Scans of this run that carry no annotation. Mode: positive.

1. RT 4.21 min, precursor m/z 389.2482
```
(389.2479 1000)
(217.0785 291)
(235.0931 60)
(247.0831 58)
(189.1034 55)
(333.1703 47)
(373.1922 36)
(227.1202 35)
(189.0838 32)
(265.0920 31)
```

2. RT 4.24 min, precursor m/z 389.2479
```
(389.2496 1000)
(387.2337 168)
(217.0828 94)
(149.0543 68)
(233.0797 58)
(105.0332 54)
(165.1282 48)
```

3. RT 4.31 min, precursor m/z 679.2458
```
(365.1332 1000)
(337.1024 473)
(366.1382 155)
(335.1800 115)
(338.1054 113)
(351.2095 41)
(363.2121 33)
(367.1333 29)
(367.2066 28)
(243.0966 25)
```

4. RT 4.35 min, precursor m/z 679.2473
```
(365.1336 1000)
(337.1020 525)
(366.1360 294)
(335.1825 116)
(365.1860 67)
(338.1057 63)
(351.2127 52)
(367.1404 40)
(363.1810 37)
(364.1803 25)
```

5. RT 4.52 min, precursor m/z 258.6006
```
(105.0332 1000)
(215.0207 434)
(163.0736 378)
(197.0097 292)
(179.0002 195)
(106.0367 96)
(160.9886 82)
(216.0237 51)
(164.0770 47)
(95.0483 31)
```

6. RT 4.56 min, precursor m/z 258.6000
```
(105.0328 1000)
(163.0734 469)
(215.0211 388)
(197.0101 287)
(179.0003 129)
(106.0369 101)
(160.9889 88)
(164.0777 47)
(216.0241 36)
(123.0429 29)
```

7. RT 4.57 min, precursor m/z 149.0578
```
(105.0348 1000)
(95.0484 235)
(149.0589 155)
(106.0360 89)
(77.0409 63)
```

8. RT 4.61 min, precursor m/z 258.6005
```
(105.0328 1000)
(215.0203 967)
(197.0096 684)
(178.9998 408)
(163.0740 390)
(160.9893 169)
(106.0358 105)
(233.0306 77)
(216.0217 65)
(180.0031 52)
```

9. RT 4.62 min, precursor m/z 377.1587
```
(258.0987 1000)
(215.0208 596)
(295.0816 423)
(197.0108 323)
(313.0910 231)
(105.0337 218)
(197.0807 206)
(179.0002 172)
(206.0853 131)
(145.0689 105)
```

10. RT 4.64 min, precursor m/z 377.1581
```
(258.0997 1000)
(215.0210 977)
(295.0847 608)
(197.0120 507)
(197.0811 422)
(105.0339 344)
(313.0894 333)
(179.0000 314)
(209.0653 204)
(149.0576 126)
```

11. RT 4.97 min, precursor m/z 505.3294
```
(505.3296 1000)
(503.2921 147)
(227.1271 96)
(233.0749 88)
(245.1364 67)
(191.1029 60)
(503.2532 59)
(267.1549 58)
(181.1196 56)
(125.0937 56)
```

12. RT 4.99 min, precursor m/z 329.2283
```
(149.0578 1000)
(105.0331 236)
(293.2052 169)
(157.1213 160)
(139.1097 132)
(211.1324 132)
(151.1127 88)
(109.1010 75)
(193.1201 72)
(133.1003 61)
```

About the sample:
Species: Homo sapiens
Mass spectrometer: maXis
Preparation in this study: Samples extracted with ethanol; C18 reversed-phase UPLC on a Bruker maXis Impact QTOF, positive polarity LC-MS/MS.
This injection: material: skin swab; method: C18 RP-UPLC maXis Impact positive mode; clinical group: healthy late preterm infant
Keywords: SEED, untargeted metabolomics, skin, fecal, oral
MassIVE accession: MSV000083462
